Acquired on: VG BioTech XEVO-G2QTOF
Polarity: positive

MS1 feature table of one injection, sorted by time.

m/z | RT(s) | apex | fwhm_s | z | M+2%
501.181 | 409 | 1.2e2 | 4 | - | -
586.240 | 409 | 2.5e2 | 5 | - | -
147.933 | 409 | 2.4e2 | 4 | - | -
211.173 | 410 | 1.9e2 | 5 | - | -
501.201 | 410 | 1.7e2 | 5 | - | -
89.508 | 410 | 1.6e2 | 4 | - | -
491.167 | 410 | 1.2e2 | 5 | - | -
491.184 | 410 | 1.2e2 | 4 | - | -
510.202 | 410 | 1.2e2 | 7 | - | -
193.161 | 410 | 1.2e2 | 4 | - | -
188.957 | 410 | 1.1e2 | 4 | - | -
614.261 | 411 | 4.0e2 | 4 | - | -
403.222 | 411 | 2.8e2 | 4 | - | -
422.245 | 411 | 2.4e2 | 6 | - | -
440.251 | 411 | 1.7e2 | 4 | - | -
143.037 | 412 | 1.1e2 | 5 | - | -
267.196 | 412 | 1.2e2 | 5 | - | -
153.127 | 413 | 2.3e2 | 5 | - | -
295.225 | 413 | 2.0e2 | 1 | - | -
567.217 | 413 | 1.6e2 | 7 | - | -
90.507 | 413 | 2.1e2 | 7 | - | -
171.146 | 413 | 1.3e2 | 4 | - | -
190.957 | 413 | 1.2e2 | 4 | - | -
608.153 | 413 | 1.2e2 | 2 | - | -
188.955 | 413 | 1.1e2 | 2 | - | -
509.167 | 414 | 2.3e2 | 2 | - | -
198.183 | 414 | 1.7e2 | 2 | - | -
565.226 | 414 | 2.3e2 | 2 | - | -
441.301 | 414 | 1.8e2 | 2 | - | -
193.162 | 414 | 1.7e2 | 3 | - | -
535.229 | 414 | 2.3e2 | 5 | - | -
653.341 | 414 | 2.0e2 | 3 | - | -
113.013 | 414 | 1.6e2 | 2 | - | -
112.520 | 414 | 1.2e2 | 5 | - | -
181.122 | 414 | 2.2e2 | 4 | - | -
441.296 | 415 | 3.0e2 | 2 | - | -
690.357 | 415 | 1.5e2 | 3 | - | -
423.280 | 415 | 1.4e2 | 2 | - | -
156.992 | 415 | 1.4e2 | 1 | - | -
671.333 | 415 | 3.5e2 | 3 | - | -
